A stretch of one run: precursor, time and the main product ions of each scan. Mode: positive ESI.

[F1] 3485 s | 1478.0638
[
732.6479/100
746.6378/97
758.7238/61
720.6584/59
777.5739/55
747.8169/55
776.6340/35
760.7056/35
733.6893/32
734.6808/26
718.5870/25
759.7368/25
721.7721/23
744.7392/16
761.7617/16
392.3080/14
735.7188/12
745.6758/11
1419.3074/10
719.7164/10
916.7018/8
941.9708/8
]

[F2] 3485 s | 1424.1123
[
721.7924/100
1321.9672/69
703.6969/63
720.6382/61
904.6930/57
1093.8910/57
704.7727/52
546.5154/45
718.6483/43
1185.5270/31
830.3713/28
685.7781/26
501.0926/24
1244.7925/18
587.8400/18
611.6826/17
974.0914/13
712.6187/12
788.6531/12
407.9554/11
]

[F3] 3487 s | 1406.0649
[
703.6796/100
702.6050/51
704.6036/39
364.2976/34
926.8842/31
925.9338/29
365.2488/28
339.3527/19
685.5433/13
562.6544/12
1153.6373/11
340.3270/10
924.9203/8
366.3427/7
561.6339/6
563.6793/5
1265.3016/4
462.4208/4
]

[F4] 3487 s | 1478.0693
[
746.6285/100
732.7030/88
776.5469/33
720.6220/31
758.7319/27
760.6562/26
718.5528/25
734.6667/18
1419.2465/12
772.7364/12
744.7231/11
915.7252/11
732.0239/9
730.6591/8
952.9387/7
733.7310/7
721.5204/7
702.7426/6
392.2435/6
929.6088/5
774.6709/4
747.8297/4
]

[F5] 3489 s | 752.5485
[
364.2371/100
389.2692/45
392.3083/21
734.5916/20
390.3021/14
363.2470/5
361.3407/5
]

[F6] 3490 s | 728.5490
[
339.2846/100
292.2957/26
95.0844/17
390.2719/15
121.0996/13
135.1150/12
109.0998/12
97.1000/11
149.1304/7
265.2490/6
107.0842/5
93.0687/5
111.1154/5
123.1152/5
247.2387/4
163.1460/3
]

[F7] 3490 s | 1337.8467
[
972.1488/100
1332.9091/24
1236.5905/18
1281.9862/17
1282.7935/16
1028.6455/13
668.0883/12
997.7010/10
644.8262/9
1122.1666/7
658.4758/6
]

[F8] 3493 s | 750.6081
[
184.0708/100
185.0743/42
186.0750/39
187.0787/8
]

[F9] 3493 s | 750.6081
[
184.0023/100
184.9779/46
707.5652/38
186.0074/36
187.0776/10
390.3226/8
412.4041/7
708.4906/7
392.3228/6
565.6657/6
361.2323/4
626.6886/4
387.3900/4
627.6822/4
668.3220/3
484.4030/3
732.7715/3
]

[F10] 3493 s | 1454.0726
[
720.7565/100
747.7676/46
706.8150/25
733.7048/25
746.6361/23
707.7186/23
733.0980/18
734.6574/18
748.6912/16
708.7390/16
1422.1644/13
721.6111/12
819.0205/11
1395.3291/10
890.8771/9
760.7103/8
611.8434/5
1444.4535/4
702.7357/4
1394.3855/4
904.9680/4
787.6296/3
]

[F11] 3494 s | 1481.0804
[
720.6033/100
760.5562/69
746.6060/62
734.5762/42
747.6201/24
721.5759/16
943.7369/14
748.6938/12
774.6800/12
733.6173/11
1421.1927/10
735.5952/7
917.7323/6
761.7944/6
732.7343/5
762.8672/4
930.8181/4
903.7097/4
761.1879/4
805.8322/3
]

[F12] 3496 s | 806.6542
[
747.5634/100
623.5315/33
637.6656/24
184.0847/17
665.5630/14
763.0017/12
768.7590/12
524.0291/9
624.6383/9
568.6281/9
779.4484/7
788.6398/5
774.5483/5
238.2199/5
709.6761/5
508.7011/4
552.6379/4
746.3054/3
]

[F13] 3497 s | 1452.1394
[
746.7682/100
732.7664/79
720.6729/72
734.8189/39
706.7047/35
929.9042/25
1422.3759/14
887.8127/12
835.8734/11
1329.1150/10
1392.2705/9
760.6534/8
658.6437/6
1095.6475/6
917.7733/6
932.1724/5
1344.2329/5
750.4969/5
1396.3690/5
1173.4985/5
1361.2310/5
747.5596/4
]

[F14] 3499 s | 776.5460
[
184.0704/100
385.2682/37
185.0741/23
186.0749/14
392.2867/9
294.3118/8
93.0687/3
]

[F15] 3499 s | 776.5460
[
392.4188/100
758.6475/63
183.9888/58
385.2927/24
591.9432/16
293.3269/8
535.7437/7
733.5975/6
553.9244/5
548.1936/4
]

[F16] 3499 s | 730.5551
[
340.2879/100
339.2845/55
341.2910/55
184.0705/41
391.2749/16
392.2774/10
390.2711/9
293.2989/4
292.2950/3
]

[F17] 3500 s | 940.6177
[
579.5413/100
577.6683/58
870.3656/56
723.8488/40
690.6627/38
204.8630/38
665.8114/31
858.7056/29
918.3887/21
215.7865/19
271.7086/18
739.7164/17
397.4443/14
]

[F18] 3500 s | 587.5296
[
95.0843/100
109.0997/62
121.0995/51
135.1148/45
93.0686/36
107.0841/34
97.1000/33
119.0838/26
133.0992/24
305.2795/23
97.0635/22
91.0530/21
587.5316/21
123.1149/21
105.0684/16
147.1146/16
149.1305/14
111.1156/13
123.0788/12
137.1303/11
569.5205/11
264.2646/10
]

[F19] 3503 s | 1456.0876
[
721.6836/100
735.7276/53
734.7743/35
1367.0010/30
720.8993/28
1375.4001/24
977.1471/22
1315.9677/18
506.1326/18
1396.3890/18
1253.1135/17
1138.7395/16
931.6583/13
1263.9617/13
736.9386/11
762.4355/11
722.7762/11
880.0061/10
1353.7942/10
821.6567/9
1419.9761/9
1314.0272/9
]

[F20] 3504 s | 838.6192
[
184.0545/100
779.6112/27
651.3524/13
540.3258/8
492.2011/7
676.8073/6
821.0240/5
803.0944/5
631.5573/4
551.4353/4
580.2685/3
]

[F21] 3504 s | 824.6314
[
184.0196/100
185.0319/39
765.4510/20
186.0653/19
781.7489/14
509.5810/8
261.7698/6
641.3591/6
684.5880/5
811.1237/5
752.7274/4
297.2599/4
440.4088/4
]

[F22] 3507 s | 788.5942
[
183.9873/100
185.0091/21
603.6180/14
489.3202/6
186.0817/5
462.3718/5
745.5706/4
490.2768/3
]

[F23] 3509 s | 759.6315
[
184.0612/100
618.6217/52
741.8528/20
185.0793/7
635.7018/4
294.2696/4
605.7826/4
463.1756/4
430.1836/4
700.5469/4
637.5772/3
]

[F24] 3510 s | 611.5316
[
307.2950/100
95.0843/50
611.5263/45
121.0995/40
93.0686/34
283.2581/34
109.0995/31
284.2617/30
97.0636/26
91.0530/22
135.1150/22
119.0841/20
499.2335/20
356.0657/17
107.0841/16
97.0998/16
105.0686/14
285.2180/11
355.0641/10
123.1151/10
203.1756/10
131.0838/10
]

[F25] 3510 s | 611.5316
[
307.3513/100
593.6953/40
519.6057/28
285.3326/22
283.2428/22
203.1700/20
537.5148/15
356.2202/10
453.5446/10
269.3242/8
189.1710/7
477.7953/6
289.3009/5
183.1807/5
441.7496/5
555.0685/5
267.3041/4
469.5298/4
355.0286/4
297.2759/4
149.1475/4
465.6734/4
]

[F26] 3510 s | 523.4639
[
95.0843/100
109.0997/67
123.1152/32
523.4640/24
97.0999/24
137.1306/14
111.1153/12
211.2024/9
184.0705/8
239.2332/5
151.1454/5
193.1929/3
]

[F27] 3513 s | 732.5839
[
634.5475/100
612.6042/22
463.2259/17
633.6973/12
464.2953/8
635.8857/7
445.4911/4
204.1642/3
]

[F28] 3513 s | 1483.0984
[
748.6784/100
736.6288/98
735.6584/89
747.6478/82
762.6605/77
761.7496/75
1276.0286/66
760.5457/58
749.7123/53
777.8231/49
1310.0886/47
1423.1821/46
1076.7285/39
722.1967/37
996.9218/35
727.4328/31
720.7882/30
322.9018/28
1423.8019/28
775.7068/22
1207.0800/22
946.7052/20
]

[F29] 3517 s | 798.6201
[
183.9801/100
739.5378/37
755.6079/26
591.5996/20
185.0163/20
186.0260/12
657.6361/11
511.5721/4
711.4702/3
]

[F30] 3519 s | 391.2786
[
294.3231/100
293.3365/15
]

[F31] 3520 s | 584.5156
[
566.5946/100
537.0127/79
437.3951/69
429.5041/57
569.1215/49
517.7862/47
491.4898/42
525.1237/40
542.3275/33
264.2907/22
550.3503/21
167.0788/19
449.9745/18
225.1973/16
390.4379/14
515.7532/13
]

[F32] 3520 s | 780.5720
[
184.0704/100
262.2490/94
146.9796/58
721.5047/35
597.4672/20
388.2884/19
639.5159/16
600.5618/15
389.2897/15
250.2496/13
164.0065/11
617.5415/10
95.0848/10
575.5461/10
387.2832/9
135.1144/7
280.2559/7
295.3135/7
120.9642/6
121.0993/6
684.2298/6
97.0997/6
]

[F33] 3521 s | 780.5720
[
600.6202/100
721.6191/55
639.6255/50
393.3636/49
618.7783/37
392.3286/33
394.3882/31
418.4686/24
419.4919/20
389.4556/17
420.4123/14
762.6737/14
464.3772/9
602.7019/8
737.8135/8
390.3396/7
388.2724/6
588.6379/6
597.5790/5
589.6074/5
362.2916/5
391.2598/5
]

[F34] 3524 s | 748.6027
[
184.0275/100
185.0100/30
186.0360/13
]

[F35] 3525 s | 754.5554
[
362.2719/100
363.2751/62
361.2686/57
393.2902/42
295.3145/30
129.0529/29
119.0840/27
392.2877/26
294.3112/25
105.0684/22
95.0842/20
203.1768/20
133.0992/20
394.2929/18
107.0841/17
91.0531/17
204.1800/17
93.0687/16
121.0995/16
296.3175/11
120.0870/10
131.0837/9
]

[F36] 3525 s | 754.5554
[
393.2828/100
392.2848/70
394.2935/50
736.5676/27
362.2528/26
361.2570/18
735.5389/15
363.2797/15
613.6707/9
695.5388/4
]

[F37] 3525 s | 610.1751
[
355.0653/100
285.0060/94
221.0813/59
149.0429/47
299.0577/42
281.0475/35
400.9792/27
239.0917/26
266.9956/16
344.9720/16
418.9894/15
167.0532/10
415.0312/8
225.0396/8
268.9746/4
326.9616/4
147.0637/4
]

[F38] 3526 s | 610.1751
[
355.0554/100
371.1031/14
283.2142/13
577.2709/8
266.9489/6
592.9792/5
535.5936/5
280.9458/4
221.0471/3
591.6682/3
]

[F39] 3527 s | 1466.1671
[
746.6858/100
720.6637/84
760.6750/16
747.6832/13
734.6433/12
929.7352/9
721.6016/8
719.7150/7
1407.1809/6
903.7241/6
718.7270/6
745.6984/5
]

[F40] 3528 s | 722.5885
[
184.0703/100
185.8615/26
599.7050/20
598.8508/11
718.9216/11
500.4186/10
509.6232/10
352.4342/7
492.9418/7
620.1833/5
613.2910/5
505.7532/5
294.1536/4
312.1010/4
]

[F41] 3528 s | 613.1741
[
358.0632/100
357.0630/97
356.0660/85
355.0653/41
221.0811/34
149.0428/29
285.0060/25
287.0030/24
222.0818/23
286.0062/23
223.0776/20
300.0580/17
403.9776/16
418.0289/15
301.0552/15
239.0915/15
299.0576/14
288.0034/13
282.0479/13
283.0444/12
281.0471/12
240.0921/12
]

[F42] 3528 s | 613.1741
[
358.0989/100
357.0828/94
356.1012/79
355.0960/36
580.1562/14
596.0734/9
283.1459/5
374.1993/5
373.1619/5
282.1128/4
222.0773/4
281.0609/4
223.0670/4
221.0589/4
372.1594/4
284.1150/4
]

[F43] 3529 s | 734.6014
[
294.2808/100
295.2554/20
448.3962/6
691.5603/4
]

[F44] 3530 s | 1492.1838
[
746.6498/100
760.6654/16
772.6306/11
747.6406/9
720.6382/7
745.8615/7
929.7932/6
744.6364/5
1433.2291/3
]

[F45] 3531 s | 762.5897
[
184.0827/100
320.2928/7
497.3967/6
321.2240/6
322.3695/5
506.4048/5
504.3769/5
639.6791/3
]

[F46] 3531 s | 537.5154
[
282.2752/100
95.0844/90
537.5180/56
109.0998/49
239.2332/48
123.1152/42
297.2747/42
97.0999/35
299.0580/20
149.0428/19
137.1307/17
300.0572/16
299.3032/15
281.2926/14
99.1155/14
281.0471/12
416.0298/11
257.2440/11
111.1152/10
282.0500/8
165.1623/7
226.0448/6
]

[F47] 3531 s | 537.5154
[
281.2120/100
297.1733/34
155.1723/25
225.2473/19
263.3094/19
141.1801/14
127.1479/14
239.2650/10
99.1138/9
166.1125/6
169.1609/6
123.0881/5
257.2726/5
182.9830/5
179.1722/5
125.0570/4
221.0511/4
279.9459/3
193.1092/3
453.4481/3
]

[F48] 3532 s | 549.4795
[
95.0844/100
549.4802/79
109.0998/63
121.0996/45
97.1000/44
135.1150/42
123.1153/36
264.2647/23
137.1307/23
149.1304/20
111.1155/18
237.2180/14
93.0687/13
107.0842/12
239.2338/10
265.2662/10
219.2075/8
163.1457/7
211.2027/7
151.1459/7
111.0788/6
139.1102/5
]

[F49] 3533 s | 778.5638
[
387.2841/100
392.2869/22
294.3116/16
119.0840/7
95.0844/7
93.0687/7
121.0996/6
107.0841/6
133.0995/5
91.0530/5
109.0998/4
131.0837/4
361.2695/4
145.0990/4
105.0683/4
135.1146/3
]

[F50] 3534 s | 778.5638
[
392.3289/100
387.2977/41
760.6224/25
418.3155/10
]

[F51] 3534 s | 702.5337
[
364.2751/100
339.3037/27
684.6147/15
392.3337/8
390.2721/3
]

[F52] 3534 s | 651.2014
[
632.7569/100
297.1215/33
239.2375/24
553.3705/22
633.8705/21
346.9189/18
603.2602/16
220.9333/13
266.1927/12
386.7049/9
495.3228/8
541.8757/8
303.0662/8
631.6680/7
557.4367/5
430.0277/5
579.4680/4
542.6960/3
]

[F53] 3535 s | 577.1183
[
355.0839/100
264.3285/91
559.7379/68
221.2066/67
558.7531/57
265.3100/54
546.7175/32
237.2761/29
414.9431/23
239.2967/16
355.7156/12
517.7549/12
503.2169/10
293.2399/9
281.0176/8
110.0184/6
547.8154/5
428.7965/4
308.7899/4
483.4971/3
]

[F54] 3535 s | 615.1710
[
358.0626/100
357.0630/64
359.0604/55
360.0600/47
356.0656/27
287.0024/26
223.0771/22
149.0426/22
221.0810/18
288.0031/17
301.0552/16
222.0820/15
302.0557/14
224.0784/14
151.0394/13
283.0447/13
284.0448/12
241.0877/12
286.0060/11
420.0269/10
405.9751/10
289.0008/10
]

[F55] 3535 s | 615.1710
[
358.0763/100
357.0802/68
359.0671/63
360.0728/49
356.1075/22
582.1321/15
598.2310/9
355.0934/8
374.0775/6
284.0359/5
283.0276/4
375.1034/4
223.1430/3
]

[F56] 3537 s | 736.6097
[
184.0706/100
185.0743/26
186.0748/11
590.5504/6
146.9797/6
612.5309/3
295.3147/3
]

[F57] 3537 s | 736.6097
[
590.6072/100
612.5411/98
611.5768/52
589.5807/31
184.0582/19
591.3939/17
294.2970/9
713.1221/8
655.5499/7
648.1537/5
613.8892/5
318.2454/5
456.3273/4
718.8260/4
]

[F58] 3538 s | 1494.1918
[
747.6335/100
746.6570/90
748.6326/22
761.6567/17
760.6685/13
773.6572/10
721.6355/9
930.6809/9
720.5991/8
772.6354/7
1434.1472/6
929.7010/6
762.7296/3
]

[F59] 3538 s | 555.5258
[
537.6314/100
313.2084/30
499.3931/8
538.9619/5
498.3767/4
]

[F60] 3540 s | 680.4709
[
662.4966/100
663.4194/97
309.3555/70
456.3010/69
661.6641/48
263.0931/43
497.4815/39
550.4423/36
568.8787/34
602.4573/32
620.2925/32
424.4490/29
311.8054/28
141.1044/23
372.0850/23
226.2277/19
539.7532/16
604.2897/14
423.2018/13
468.7328/12
]

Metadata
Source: Homo sapiens
Mass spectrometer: LTQ Orbitrap Velos
Preparation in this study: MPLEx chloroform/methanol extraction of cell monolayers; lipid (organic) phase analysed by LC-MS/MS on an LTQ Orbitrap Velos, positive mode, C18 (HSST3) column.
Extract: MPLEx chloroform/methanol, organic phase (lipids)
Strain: Calu-3
Time: 12 h
Method: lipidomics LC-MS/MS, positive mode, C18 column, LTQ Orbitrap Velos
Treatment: pandemic H1N1 influenza virus (Cal04)
Material: cultured lung cells, lipid extract
Dataset: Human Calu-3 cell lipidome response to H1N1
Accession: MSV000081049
